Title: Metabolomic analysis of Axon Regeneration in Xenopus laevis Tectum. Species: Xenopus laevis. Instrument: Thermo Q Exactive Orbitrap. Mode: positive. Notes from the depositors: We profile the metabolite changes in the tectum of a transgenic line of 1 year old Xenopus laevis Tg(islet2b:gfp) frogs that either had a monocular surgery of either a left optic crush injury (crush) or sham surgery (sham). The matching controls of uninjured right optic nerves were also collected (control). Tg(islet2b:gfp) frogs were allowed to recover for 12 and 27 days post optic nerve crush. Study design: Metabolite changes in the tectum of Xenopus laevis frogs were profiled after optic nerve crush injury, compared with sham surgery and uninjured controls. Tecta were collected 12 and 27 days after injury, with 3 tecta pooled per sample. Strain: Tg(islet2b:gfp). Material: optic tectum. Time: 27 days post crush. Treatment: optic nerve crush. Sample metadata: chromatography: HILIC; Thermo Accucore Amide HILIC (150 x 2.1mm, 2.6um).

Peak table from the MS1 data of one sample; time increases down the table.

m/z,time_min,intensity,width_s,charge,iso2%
609.308,2.75,6.0e4,4,-,-
114.104,2.75,5.9e4,4,-,-
414.336,2.75,5.8e4,4,-,-
625.391,2.75,5.8e4,4,-,-
251.185,2.75,5.7e4,4,-,-
131.118,2.75,5.7e4,4,-,-
116.143,2.75,5.7e4,4,-,-
421.316,2.75,5.6e4,4,-,-
537.339,2.75,5.6e4,4,-,-
176.139,2.75,5.6e4,4,-,-
106.086,2.75,5.5e4,4,-,-
482.404,2.75,5.5e4,4,-,-
796.540,2.75,5.5e4,4,-,-
591.349,2.75,5.5e4,5,-,-
272.185,2.75,5.5e4,4,-,-
226.951,2.75,5.4e4,4,-,-
658.472,2.75,5.4e4,4,-,-
387.086,2.75,5.3e4,4,-,-
495.089,2.75,5.3e4,4,-,-
581.365,2.75,5.2e4,4,-,-
792.552,2.75,5.2e4,4,-,-
268.211,2.75,5.1e4,4,-,-
811.480,2.75,5.0e4,8,-,-
109.076,2.75,5.0e4,4,-,-
95.061,2.82,2.4e5,4,-,-
87.100,2.82,2.1e5,3,-,-
182.103,2.91,4.6e5,4,-,-
304.299,2.91,4.3e5,4,1,-
144.982,2.91,4.0e5,4,-,-
100.112,2.91,3.9e5,4,-,-
79.990,2.91,3.6e5,4,-,-
282.315,2.91,3.2e5,4,1,-
87.100,2.91,3.2e5,3,-,-
300.325,2.91,3.0e5,4,1,-
380.213,2.91,2.9e5,4,1,-
273.167,2.91,2.9e5,4,-,-
118.086,2.91,2.9e5,4,-,-
139.123,2.91,2.9e5,4,1,-
141.102,2.91,2.6e5,4,-,-
118.123,2.91,2.5e5,4,-,-
256.299,2.91,2.5e5,4,1,-
141.138,2.91,2.5e5,4,-,-
409.183,2.91,2.3e5,4,-,-
159.028,2.91,2.3e5,4,-,-
116.107,2.91,2.3e5,4,-,-
305.156,2.91,2.2e5,4,-,-
95.061,2.91,2.2e5,4,-,-
130.159,2.91,2.0e5,4,-,-
365.157,2.91,2.0e5,4,1,-
205.079,2.91,2.0e5,4,-,-
203.175,2.91,2.0e5,4,-,-
153.138,2.91,2.0e5,4,-,-
85.077,2.91,2.0e5,4,-,-
321.130,2.91,2.0e5,4,1,-
361.365,2.91,2.0e5,4,1,-
123.079,2.91,1.9e5,4,-,-
136.062,2.91,1.8e5,4,-,-
114.066,2.91,1.8e5,4,-,-
81.045,2.91,1.8e5,4,-,-
196.144,2.91,1.7e5,4,-,-
182.129,2.91,1.7e5,4,-,-
106.065,2.91,1.6e5,4,-,-
597.339,2.91,1.6e5,5,-,-
828.514,2.91,1.6e5,8,1,6
154.072,2.91,1.6e5,4,-,-
391.192,2.91,1.5e5,9,1,-
169.133,2.91,1.4e5,4,-,-
127.123,2.91,1.4e5,4,-,-
89.116,2.91,1.4e5,6,-,-
102.130,2.91,1.4e5,4,-,-
553.313,2.91,1.4e5,4,-,-
685.391,2.91,1.2e5,5,1,-
277.104,2.91,1.2e5,4,-,-
296.294,2.91,1.2e5,4,-,-
239.224,2.91,1.1e5,4,-,-
87.092,2.91,1.1e5,4,-,-
94.066,2.91,1.1e5,10,-,-
124.087,2.91,1.1e5,4,-,-
342.336,2.91,1.1e5,4,-,-
102.130,2.91,1.0e5,8,-,-
313.198,2.91,1.0e5,4,-,-
348.325,2.91,1.0e5,4,-,-
198.097,2.91,9.9e4,4,-,-
193.133,2.91,9.9e4,4,-,-
129.102,2.91,9.6e4,4,-,-
849.444,2.91,9.3e4,4,1,-
156.042,2.91,9.3e4,4,-,-
119.118,2.91,9.2e4,4,-,-
729.417,2.91,9.0e4,4,1,-
108.081,2.91,8.2e4,5,-,-
240.180,2.91,8.2e4,4,-,-
160.133,2.91,8.2e4,4,-,-
224.175,2.91,8.1e4,9,-,-
140.068,2.91,8.1e4,4,-,-
527.311,2.91,7.9e4,4,-,-
90.977,2.91,7.9e4,6,-,-
122.096,2.91,7.7e4,4,-,-
312.289,2.91,7.7e4,4,-,-
509.286,2.91,7.5e4,4,-,-
912.535,2.91,7.5e4,9,1,-
